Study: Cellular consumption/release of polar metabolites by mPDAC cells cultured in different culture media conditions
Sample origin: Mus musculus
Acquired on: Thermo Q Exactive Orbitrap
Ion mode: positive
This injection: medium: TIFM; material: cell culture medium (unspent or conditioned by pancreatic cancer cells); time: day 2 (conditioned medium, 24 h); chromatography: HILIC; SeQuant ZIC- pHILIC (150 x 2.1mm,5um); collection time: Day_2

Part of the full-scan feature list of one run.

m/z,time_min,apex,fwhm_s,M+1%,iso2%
238.156,4.66,3.8e4,19,-,-
257.114,4.68,5.3e4,21,-,-
282.167,4.70,1.3e5,17,-,-
268.143,4.70,1.0e5,19,-,-
197.151,4.70,4.1e4,30,-,-
166.090,4.72,3.4e5,12,-,-
163.108,4.72,3.8e4,66,-,-
258.109,4.74,1.8e5,17,-,-
250.140,4.74,1.2e5,16,-,-
104.067,4.74,4.8e4,13,-,-
324.126,4.76,1.8e5,16,-,-
132.066,4.76,4.6e4,82,-,-
141.073,4.78,1.3e5,7,-,-
162.097,4.78,5.2e4,80,-,-
327.125,4.81,9.5e4,18,-,-
137.069,4.81,9.1e4,15,-,-
119.100,4.81,5.4e4,17,-,-
326.127,4.81,4.6e4,16,-,-
149.093,4.81,4.5e4,16,-,-
70.065,4.81,4.2e4,12,-,-
366.374,4.81,4.1e4,78,-,-
162.106,4.83,1.1e5,15,-,-
221.093,4.83,8.2e4,15,-,-
164.121,4.83,8.0e4,16,-,-
141.087,4.83,5.4e4,10,-,-
330.203,4.83,4.5e4,81,-,-
180.066,4.85,4.9e5,17,13,-
142.076,4.85,2.7e5,15,-,-
146.082,4.85,1.3e5,18,-,-
168.947,4.85,5.4e4,22,-,-
152.057,4.85,4.7e4,17,-,-
353.219,4.85,4.3e4,13,-,-
175.145,4.85,3.7e4,12,-,-
136.062,4.87,8.5e5,15,5,-
140.076,4.87,5.8e5,15,-,-
182.106,4.87,1.4e5,13,-,-
191.049,4.87,4.7e4,13,-,-
168.077,4.89,6.7e4,53,-,-
104.075,4.89,5.5e4,35,-,-
151.087,4.89,4.0e4,82,-,-
164.092,4.91,6.6e4,30,-,-
201.160,4.91,5.6e4,45,-,-
134.027,4.93,6.5e5,13,-,-
206.123,4.93,1.9e5,13,-,-
158.118,4.93,6.5e4,17,-,-
173.118,4.93,5.9e4,70,-,-
196.066,4.93,5.5e4,10,-,-
137.038,4.95,4.5e4,10,-,-
137.108,4.95,3.8e4,82,-,-
175.054,4.95,3.7e4,5,-,-
120.104,4.97,4.3e5,5,-,-
388.255,4.97,4.1e4,11,-,-
188.958,4.97,4.0e4,32,-,-
86.071,5.01,3.9e5,5,-,-
246.243,5.01,9.9e4,13,-,-
352.322,5.01,6.5e4,51,-,-
245.150,5.01,5.6e4,29,-,-
264.160,5.01,4.9e4,86,-,-
85.051,5.01,4.4e4,7,-,-
210.134,5.03,2.3e5,19,-,-
210.088,5.03,9.4e4,70,-,-
356.373,5.03,8.5e4,87,-,-
570.458,5.03,8.0e4,5,-,-
344.229,5.03,6.9e4,10,-,-
139.018,5.03,4.9e4,59,-,-
199.145,5.05,6.8e4,17,-,-
352.199,5.07,6.5e5,24,-,-
128.954,5.07,3.6e5,58,-,-
91.113,5.07,2.8e5,71,-,-
215.049,5.07,1.4e5,10,-,-
134.118,5.07,1.3e5,12,-,-
242.159,5.07,8.4e4,12,-,-
144.157,5.07,6.9e4,7,-,-
104.107,5.09,2.5e5,14,-,-
100.112,5.09,1.6e5,70,-,-
290.270,5.09,1.6e5,56,-,-
528.272,5.09,1.6e5,17,-,-
167.101,5.09,1.2e5,6,-,-
158.031,5.09,1.2e5,16,-,-
506.432,5.09,9.6e4,7,-,-
102.128,5.09,8.8e4,24,-,-
152.945,5.09,8.5e4,7,-,-
85.215,5.09,8.4e4,11,-,-
193.134,5.11,2.7e5,160,-,-
523.467,5.11,1.6e5,19,-,-
355.217,5.11,1.5e5,18,-,-
94.053,5.11,1.4e5,18,-,-
245.196,5.11,1.3e5,17,-,-
188.464,5.11,1.2e5,5,-,-
202.108,5.13,6.8e5,19,-,-
79.029,5.13,3.8e5,42,-,-
342.207,5.13,2.3e5,12,-,-
238.181,5.13,1.8e5,19,-,-
324.092,5.13,1.8e5,24,-,-
668.256,5.13,1.7e5,6,-,-
437.151,5.13,1.6e5,12,-,-
167.065,5.13,1.5e5,10,-,-
753.796,5.13,1.4e5,18,-,-
165.626,5.13,1.3e5,13,-,-
504.344,5.13,1.2e5,14,-,-
261.090,5.13,1.1e5,13,-,-
162.562,5.13,1.1e5,14,-,-
85.219,5.13,1.0e5,14,-,-
98.837,5.13,9.1e4,14,-,-
237.907,5.13,8.9e4,19,-,-
176.483,5.13,8.8e4,8,-,-
146.713,5.13,8.5e4,25,-,-
88.810,5.13,8.3e4,27,-,-
437.019,5.13,8.1e4,33,-,-
98.002,5.13,7.9e4,27,-,-
74.231,5.13,7.3e4,6,-,-
71.804,5.13,7.1e4,11,-,-
117.081,5.15,6.4e5,13,-,-
117.081,5.15,5.5e5,11,-,-
231.141,5.15,4.2e5,11,-,-
159.511,5.15,3.4e5,12,-,-
246.115,5.15,2.6e5,14,-,-
336.196,5.15,2.0e5,13,-,-
218.139,5.15,2.0e5,18,-,-
249.108,5.15,1.9e5,10,-,-
523.458,5.15,1.8e5,17,-,-
865.324,5.15,1.7e5,13,-,-
353.202,5.15,1.5e5,18,-,-
159.453,5.15,1.5e5,12,-,-
166.090,5.15,1.4e5,8,-,-
211.764,5.15,1.3e5,14,-,-
109.809,5.15,1.3e5,11,-,-
753.777,5.15,1.2e5,26,-,-
294.449,5.15,1.2e5,14,-,-
221.040,5.15,1.2e5,18,-,-
86.420,5.15,1.1e5,12,-,-
384.585,5.15,1.1e5,14,-,-
121.901,5.15,1.1e5,18,-,-
256.782,5.15,1.1e5,17,-,-
482.406,5.15,1.1e5,35,-,-
499.386,5.15,1.1e5,19,-,-
301.953,5.15,1.1e5,10,-,-
189.149,5.15,1.0e5,23,-,-
98.834,5.15,1.0e5,14,-,-
79.115,5.15,1.0e5,14,-,-
90.042,5.15,9.8e4,18,-,-
74.228,5.15,9.7e4,12,-,-
98.831,5.15,9.0e4,5,-,-
81.207,5.15,9.0e4,14,-,-
455.314,5.15,8.8e4,8,-,-
138.056,5.15,8.7e4,27,-,-
94.785,5.15,8.4e4,10,-,-
109.254,5.15,8.4e4,14,-,-
179.950,5.15,8.0e4,19,-,-
73.610,5.15,7.7e4,27,-,-
74.210,5.15,6.4e4,8,-,-
75.486,5.15,5.9e4,7,-,-
114.077,5.17,9.1e5,13,-,-
207.125,5.17,8.8e5,261,-,-
118.082,5.17,8.5e5,11,-,-
114.079,5.17,8.1e5,10,-,-
114.073,5.17,8.1e5,11,-,-
228.173,5.17,4.9e5,16,-,-
325.155,5.17,3.5e5,26,-,-
183.116,5.17,3.1e5,18,-,-
139.067,5.17,2.9e5,13,-,-
228.145,5.17,2.7e5,18,-,-
89.090,5.17,2.4e5,11,-,-
117.096,5.17,1.8e5,12,-,-
350.418,5.17,1.6e5,17,-,-
159.570,5.17,1.5e5,17,-,-
188.448,5.17,1.5e5,5,-,-
133.073,5.17,1.5e5,14,-,-
185.129,5.17,1.5e5,44,-,-
164.067,5.17,1.4e5,41,-,-
211.138,5.17,1.4e5,14,-,-
92.482,5.17,1.3e5,12,-,-
662.521,5.17,1.3e5,14,-,-
168.776,5.17,1.3e5,14,-,-
112.087,5.17,1.3e5,25,-,-
188.445,5.17,1.2e5,17,-,-
232.649,5.17,1.2e5,17,-,-
104.427,5.17,1.1e5,16,-,-
108.151,5.17,1.1e5,16,-,-
128.710,5.17,1.1e5,11,-,-
149.337,5.17,1.0e5,30,-,-
99.431,5.17,9.7e4,17,-,-
271.369,5.17,9.5e4,8,-,-
102.889,5.17,9.5e4,18,-,-
98.839,5.17,9.5e4,11,-,-
74.232,5.17,9.4e4,12,-,-
158.611,5.17,9.4e4,18,-,-
84.064,5.17,9.4e4,20,-,-
586.865,5.17,9.3e4,31,-,-
91.725,5.17,8.5e4,11,-,-
97.534,5.17,8.3e4,18,-,-
485.011,5.17,7.9e4,13,-,-
74.248,5.17,6.8e4,10,-,-
84.881,5.17,6.0e4,10,-,-
155.093,5.19,7.8e5,16,-,-
451.402,5.19,7.6e5,18,31,-
117.090,5.19,6.9e5,7,-,-
237.197,5.19,4.1e5,177,-,-
424.005,5.19,3.0e5,10,-,-
638.040,5.19,2.3e5,14,-,-
